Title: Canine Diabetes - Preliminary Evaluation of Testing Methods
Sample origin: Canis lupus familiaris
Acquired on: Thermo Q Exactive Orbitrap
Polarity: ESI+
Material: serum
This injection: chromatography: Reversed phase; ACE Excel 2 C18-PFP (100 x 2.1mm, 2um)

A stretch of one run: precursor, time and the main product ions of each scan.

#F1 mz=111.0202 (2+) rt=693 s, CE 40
87.0041 999
97.0096 919
88.0042 687
115.9638 410
113.9636 334
96.0094 213
131.9741 177
98.0076 174
85.5203 108
133.9744 100
89.0021 96
76.5154 86
106.0150 78
87.5047 77
116.9718 70
88.5032 61
99.5125 51
108.2224 47

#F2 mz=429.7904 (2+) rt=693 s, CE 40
714.5008 999
89.0599 840
836.6750 784
266.0305 779
75.6745 777
768.6606 773
141.4519 718
72.4689 705
125.9241 693
60.0185 677
259.7946 662
243.8362 656
85.9594 635

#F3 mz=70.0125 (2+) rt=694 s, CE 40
92.0761 999

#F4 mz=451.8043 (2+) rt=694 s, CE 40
252.2400 999
108.5304 848
189.1203 825
73.4724 811
743.2135 806
216.9476 794
150.9419 759
98.5098 748
126.2263 737
124.5338 670

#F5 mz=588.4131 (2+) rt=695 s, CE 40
89.0596 999
133.0861 391
87.0444 188
101.0961 180
188.0790 123
623.0891 113
491.5577 109
491.2583 107
293.0472 104
335.8246 98
116.6631 97
125.6596 97
135.1501 94
214.5575 91

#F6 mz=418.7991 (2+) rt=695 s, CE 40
59.0495 999
89.0596 684
295.3785 520
252.1614 516
279.4384 506
170.5978 499
142.4428 482
128.7879 480
78.6865 474
70.6676 473
64.2479 465
77.4343 462
121.7626 433
156.9125 430

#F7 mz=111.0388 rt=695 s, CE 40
97.0096 999
87.0041 930
88.0041 616
96.0092 289
98.0070 218
89.0019 159
92.0756 92
106.0146 64
56.9652 63
77.9989 52

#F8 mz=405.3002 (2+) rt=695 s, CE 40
89.0596 999
59.0495 700
57.0702 197
133.0860 154
103.0756 133
640.1204 98
153.3330 97
326.0515 97
289.9650 94
75.1049 92
128.0467 87
157.2839 87
131.5329 86

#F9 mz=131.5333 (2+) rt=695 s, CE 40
97.0096 999
88.0041 597
98.0072 277
99.5121 221
115.9638 180
133.9745 160
89.0018 159
106.0146 124
87.0040 121
108.5174 106
116.9719 77
100.5100 60
76.5151 58
117.9594 51
85.5204 46
97.5116 45

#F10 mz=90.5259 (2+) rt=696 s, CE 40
76.5151 999
56.9650 990
138.5449 877
144.5073 755
79.9057 749
63.9941 697
56.8198 681

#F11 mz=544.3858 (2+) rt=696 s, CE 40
89.0596 999
184.0733 942
86.0965 400
124.9997 267
87.0441 232
189.1480 108
101.0960 102
133.0854 95
145.1219 81
101.0600 78
85.0650 68
550.3090 64
191.1274 60
379.8549 56
104.9893 53
228.3360 52
216.1283 52
177.1114 52
77.1882 52
98.9842 51
454.3099 49
84.4697 49

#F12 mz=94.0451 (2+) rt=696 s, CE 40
71.0291 999
80.0344 505
59.5214 167
71.5298 153
82.5372 134
68.5266 117
72.0280 74
80.5349 60
81.0333 43
100.0244 41
